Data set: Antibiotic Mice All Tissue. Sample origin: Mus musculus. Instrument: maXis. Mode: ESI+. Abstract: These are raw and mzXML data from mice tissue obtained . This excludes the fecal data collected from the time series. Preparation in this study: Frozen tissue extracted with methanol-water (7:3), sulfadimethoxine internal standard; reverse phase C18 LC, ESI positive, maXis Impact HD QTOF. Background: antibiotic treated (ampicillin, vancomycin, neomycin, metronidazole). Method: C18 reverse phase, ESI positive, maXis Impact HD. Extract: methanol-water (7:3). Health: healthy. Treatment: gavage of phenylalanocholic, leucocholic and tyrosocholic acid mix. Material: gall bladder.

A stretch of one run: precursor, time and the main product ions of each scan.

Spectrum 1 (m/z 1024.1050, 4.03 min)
(175.120,90)
(462.275,238)
(463.275,88)
(464.276,79)
(480.227,71)
(480.278,298)
(481.288,201)
(482.301,48)
(498.292,999)
(499.296,197)
(500.287,109)
(516.308,945)
(517.302,191)
(518.305,88)
(662.411,66)
(664.411,59)
(690.407,97)
(690.453,75)
(1015.605,356)
(1016.603,164)
(1017.602,82)
(1018.630,49)

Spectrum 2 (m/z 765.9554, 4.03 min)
(175.122,26)
(199.152,25)
(205.096,20)
(319.245,42)
(337.253,99)
(338.246,29)
(462.270,999)
(463.190,27)
(463.273,334)
(464.279,171)
(465.275,88)
(480.282,732)
(481.289,193)
(482.289,87)
(498.293,764)
(499.301,265)
(500.262,42)
(500.299,81)
(516.306,383)
(517.304,161)
(518.308,57)
(519.310,25)

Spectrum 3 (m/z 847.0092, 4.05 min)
(84.080,37)
(130.092,54)
(147.115,430)
(148.113,66)
(328.224,125)
(329.232,39)
(462.273,311)
(463.278,98)
(464.267,39)
(480.282,326)
(481.290,129)
(482.280,54)
(498.294,428)
(499.297,67)
(500.294,53)
(516.307,251)
(517.314,54)
(518.307,43)
(662.234,39)
(662.414,999)
(663.415,328)
(664.416,137)

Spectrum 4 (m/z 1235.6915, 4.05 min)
(188.072,30)
(205.099,203)
(206.100,23)
(462.271,44)
(463.274,11)
(480.278,75)
(481.291,27)
(498.222,13)
(498.296,82)
(499.297,30)
(500.289,13)
(516.301,84)
(517.299,18)
(720.397,999)
(721.399,436)
(722.400,154)
(723.405,37)
(1031.594,46)
(1032.602,33)
(1033.632,11)
(1235.703,17)

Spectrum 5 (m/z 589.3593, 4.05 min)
(84.080,42)
(126.021,69)
(130.089,280)
(147.115,999)
(148.093,35)
(148.118,140)
(159.093,38)
(211.147,37)
(213.171,50)
(230.102,34)
(319.256,50)
(337.261,199)
(338.264,53)
(352.161,49)
(462.274,809)
(463.278,167)
(464.195,37)
(464.281,85)
(480.281,209)
(481.290,71)
(483.292,35)
(498.281,104)

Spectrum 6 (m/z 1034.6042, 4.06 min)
(337.255,58)
(338.258,17)
(462.271,999)
(463.274,341)
(464.272,101)
(465.272,18)
(480.281,867)
(481.285,285)
(482.282,80)
(483.286,18)
(498.292,873)
(499.296,275)
(500.294,78)
(501.295,18)
(516.303,403)
(517.307,129)
(518.305,45)
(1013.588,29)
(1014.593,18)
(1031.599,278)
(1032.603,184)
(1034.605,33)

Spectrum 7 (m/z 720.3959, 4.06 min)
(126.024,29)
(146.061,43)
(159.095,16)
(188.072,999)
(189.076,62)
(204.134,52)
(205.099,707)
(206.101,81)
(208.064,21)
(227.144,19)
(309.234,13)
(337.254,69)
(338.244,13)
(404.204,15)
(408.209,29)
(462.270,312)
(463.275,66)
(464.276,19)
(465.255,13)
(480.288,32)
(498.295,17)
(499.287,16)

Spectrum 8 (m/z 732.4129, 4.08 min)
(217.169,60)
(218.151,571)
(219.163,57)
(337.255,64)
(412.186,64)
(420.218,58)
(429.177,941)
(430.178,214)
(433.160,81)
(433.220,999)
(434.228,164)
(435.234,69)
(462.171,58)
(462.271,484)
(463.274,198)
(464.277,66)
(480.286,372)
(481.296,66)
(482.283,60)
(498.291,320)
(499.290,111)
(516.304,86)

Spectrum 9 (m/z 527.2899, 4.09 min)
(126.023,64)
(208.065,40)
(227.145,58)
(319.245,49)
(337.255,278)
(338.256,54)
(462.270,999)
(463.274,331)
(464.271,94)
(473.256,99)
(473.758,41)
(474.255,44)
(480.282,51)
(484.240,410)
(485.244,190)
(486.240,78)
(502.251,229)
(503.257,85)
(504.249,62)
(520.264,257)
(521.265,119)
(522.262,86)

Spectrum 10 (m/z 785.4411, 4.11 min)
(126.022,11)
(319.246,14)
(337.255,98)
(338.256,26)
(462.272,999)
(463.275,296)
(464.275,76)
(465.278,25)
(480.283,506)
(481.286,156)
(482.284,41)
(484.242,19)
(498.293,353)
(499.295,96)
(500.293,32)
(516.304,144)
(517.310,37)
(518.309,17)
(538.284,14)
(539.288,11)

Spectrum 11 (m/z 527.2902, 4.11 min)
(208.067,46)
(227.143,40)
(319.244,42)
(337.257,232)
(338.260,64)
(462.272,999)
(463.275,291)
(464.274,108)
(473.258,125)
(473.759,83)
(474.259,67)
(474.760,37)
(480.284,43)
(484.242,414)
(485.246,174)
(486.242,116)
(502.254,210)
(503.255,109)
(504.255,64)
(520.263,257)
(521.268,113)
(522.260,66)

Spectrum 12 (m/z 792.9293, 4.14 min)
(319.246,14)
(337.259,102)
(338.257,25)
(462.273,999)
(463.276,292)
(464.274,99)
(465.277,14)
(480.285,529)
(481.288,200)
(482.286,41)
(498.293,441)
(499.299,134)
(500.222,20)
(500.300,43)
(516.307,170)
(517.310,63)
(518.304,15)
(520.268,16)
(521.266,15)
(554.242,26)
(724.383,22)
(786.910,18)
